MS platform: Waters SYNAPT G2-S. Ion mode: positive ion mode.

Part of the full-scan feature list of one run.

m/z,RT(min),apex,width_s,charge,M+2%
386.842,13.21,3.7e2,23,-,-
114.893,13.21,2.8e2,59,-,-
264.844,13.21,2.8e2,87,-,-
313.233,13.21,2.7e2,79,-,-
113.071,13.21,2.4e2,31,-,-
352.103,13.21,2.1e2,28,-,-
294.938,13.27,1.1e3,16,-,-
708.805,13.27,6.1e2,16,-,-
292.073,13.27,5.4e2,25,-,-
120.081,13.35,1.2e3,25,-,-
151.098,13.35,4.4e2,44,-,-
149.083,13.35,4.3e2,59,-,-
184.884,13.49,1.1e3,13,-,-
156.891,13.49,8.9e2,13,-,-
133.064,13.49,8.5e2,32,-,-
138.961,13.54,8.1e2,28,-,-
115.979,13.54,5.1e2,23,-,-
114.959,13.54,4.0e2,31,-,-
111.969,13.62,1.3e3,32,-,-
201.887,13.62,1.1e3,43,-,-
102.013,13.62,1.0e3,16,-,-
160.964,13.62,9.1e2,41,-,-
100.933,13.62,5.0e2,16,-,-
201.956,13.62,5.0e2,28,-,-
112.980,13.62,4.9e2,20,-,-
244.915,13.62,4.0e2,20,-,-
172.977,13.68,1.3e3,36,-,-
131.951,13.68,1.2e3,44,-,-
247.892,13.68,1.1e3,36,-,-
279.864,13.68,9.2e2,20,-,-
392.814,13.68,7.9e2,36,-,-
135.993,13.68,6.6e2,24,-,-
139.964,13.68,5.5e2,32,-,-
234.861,13.68,5.0e2,20,-,-
166.934,13.68,3.8e2,50,-,-
172.862,13.68,3.4e2,47,-,-
101.940,13.74,1.1e3,36,-,-
124.957,13.74,8.6e2,36,-,-
145.930,13.74,7.6e2,32,-,-
258.886,13.74,6.6e2,23,-,-
322.888,13.74,6.2e2,24,-,-
303.883,13.74,5.3e2,28,-,-
127.979,13.74,4.5e2,31,-,-
157.963,13.74,3.9e2,20,-,-
277.891,13.74,3.9e2,31,-,-
197.909,13.74,3.8e2,31,-,-
261.919,13.74,3.3e2,51,-,-
185.892,13.74,3.0e2,31,-,-
196.409,13.74,3.0e2,20,-,-
186.956,13.74,2.9e2,31,-,-
114.936,13.74,2.8e2,28,-,-
192.948,13.81,1.1e3,55,-,-
196.913,13.81,1.1e3,63,-,-
275.888,13.81,1.1e3,31,-,-
276.884,13.81,9.7e2,42,-,-
193.917,13.81,9.1e2,47,-,-
218.868,13.81,5.1e2,23,-,-
217.859,13.81,5.1e2,24,-,-
133.912,13.81,3.4e2,50,-,-
110.962,13.81,2.0e2,39,-,-
178.910,13.81,1.8e2,28,-,-
131.962,13.87,6.3e2,28,-,-
177.901,13.87,3.4e2,35,-,-
158.004,13.87,3.1e2,16,-,-
290.857,13.87,3.1e2,48,-,-
132.970,13.87,2.8e2,24,-,-
119.090,13.87,2.0e2,30,-,-
250.957,13.87,1.9e2,24,-,-
182.933,13.87,1.4e2,43,-,-
234.865,13.95,4.1e2,16,-,-
210.938,13.95,3.3e2,39,-,-
219.897,13.95,3.1e2,43,-,-
233.879,13.95,2.3e2,51,-,-
274.890,13.95,1.9e2,27,-,-
261.909,13.95,1.6e2,27,-,-
152.980,13.95,1.3e2,27,-,-
357.842,14.01,4.6e2,69,-,-
425.782,14.01,3.8e2,23,-,-
192.920,14.01,3.3e2,28,-,-
211.929,14.01,3.1e2,47,-,-
289.914,14.01,2.9e2,32,-,-
280.867,14.01,2.8e2,43,-,-
127.974,14.01,2.2e2,27,-,-
115.940,14.01,2.2e2,50,-,-
168.917,14.01,1.7e2,43,-,-
160.956,14.01,1.6e2,27,-,-
325.870,14.08,2.3e2,31,-,-
113.951,14.08,1.8e2,35,-,-
161.096,14.08,1.6e2,24,-,-
192.913,14.08,1.2e2,20,-,-
173.983,14.14,7.7e2,39,-,-
145.104,14.14,3.5e2,23,-,-
263.870,14.14,2.1e2,30,-,-
285.885,14.20,3.1e2,41,-,-
149.958,14.20,2.2e2,27,-,-
265.118,14.20,2.2e2,35,-,-
394.852,14.20,1.9e2,50,-,-
163.075,14.20,1.7e2,40,-,-
195.087,14.20,1.5e2,46,-,-
110.977,14.20,1.5e2,30,-,-
235.873,14.20,1.3e2,27,-,-
145.979,14.20,1.1e2,38,-,-
323.833,14.20,1.1e2,38,-,-
216.871,14.20,1.1e2,27,-,-
270.910,14.26,4.2e2,27,-,-
193.930,14.26,3.6e2,38,-,-
411.759,14.26,3.1e2,27,-,-
263.904,14.26,2.2e2,37,-,-
335.859,14.26,1.9e2,30,-,-
251.897,14.26,1.2e2,27,-,-
213.922,14.32,7.1e2,55,-,-
266.916,14.32,2.6e2,46,-,-
138.964,14.40,3.2e2,37,-,-
357.837,14.45,3.2e2,11,-,-
284.902,14.45,2.1e2,40,-,-
412.765,14.45,1.4e2,43,-,-
197.900,14.53,2.1e2,64,-,-
